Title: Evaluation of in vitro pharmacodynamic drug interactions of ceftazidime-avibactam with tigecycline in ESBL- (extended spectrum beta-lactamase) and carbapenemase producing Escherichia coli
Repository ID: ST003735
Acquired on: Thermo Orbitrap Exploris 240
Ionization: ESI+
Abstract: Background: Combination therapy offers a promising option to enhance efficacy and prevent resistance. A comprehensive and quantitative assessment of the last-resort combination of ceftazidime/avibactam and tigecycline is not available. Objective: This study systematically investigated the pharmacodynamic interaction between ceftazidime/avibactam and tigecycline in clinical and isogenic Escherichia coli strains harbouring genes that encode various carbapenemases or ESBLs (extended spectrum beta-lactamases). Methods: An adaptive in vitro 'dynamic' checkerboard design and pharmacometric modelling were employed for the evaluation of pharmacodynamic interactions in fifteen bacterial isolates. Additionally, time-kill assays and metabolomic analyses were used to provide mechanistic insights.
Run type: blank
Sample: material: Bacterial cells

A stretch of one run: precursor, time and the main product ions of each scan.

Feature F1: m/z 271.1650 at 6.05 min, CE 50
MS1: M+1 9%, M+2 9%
m/z;height
91.539;252
125.931;292
147.420;281
147.435;240
195.808;257
223.595;232
228.401;496
228.432;999
246.359;268

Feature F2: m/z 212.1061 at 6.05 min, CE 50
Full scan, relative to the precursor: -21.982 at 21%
m/z;height
58.065;999
63.971;898
70.005;833
207.832;913

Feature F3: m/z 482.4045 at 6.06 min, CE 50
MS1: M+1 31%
m/z;height
62.623;276
128.952;299
141.698;312
182.477;251
228.404;999
228.434;708
330.141;316

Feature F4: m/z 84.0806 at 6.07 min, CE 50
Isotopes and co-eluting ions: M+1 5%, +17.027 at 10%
m/z;height
76.020;161
84.081;999

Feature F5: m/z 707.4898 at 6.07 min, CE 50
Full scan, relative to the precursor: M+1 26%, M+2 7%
m/z;height
228.428;999
397.822;185

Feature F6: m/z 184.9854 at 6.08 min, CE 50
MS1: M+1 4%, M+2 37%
m/z;height
42.296;838
43.024;987
46.379;999
53.974;904
58.850;990
83.425;974
131.528;973

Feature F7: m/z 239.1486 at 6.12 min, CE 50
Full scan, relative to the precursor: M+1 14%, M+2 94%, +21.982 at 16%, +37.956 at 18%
m/z;height
55.941;981
124.842;902
129.987;999
145.985;899

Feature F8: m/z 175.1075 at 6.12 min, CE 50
m/z;height
55.923;949
63.977;999
94.914;941
169.903;987

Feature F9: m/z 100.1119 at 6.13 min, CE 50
m/z;height
44.911;999
57.438;862
93.760;982
96.321;938

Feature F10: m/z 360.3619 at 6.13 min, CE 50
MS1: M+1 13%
m/z;height
57.339;266
59.160;344
123.656;262
131.696;261
228.427;999
275.929;308

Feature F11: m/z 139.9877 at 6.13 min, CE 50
m/z;height
40.065;999
50.385;879
54.937;909
58.111;955

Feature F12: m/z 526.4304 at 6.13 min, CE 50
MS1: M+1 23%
m/z;height
104.025;870
262.283;956
350.163;931
351.758;952
361.240;999
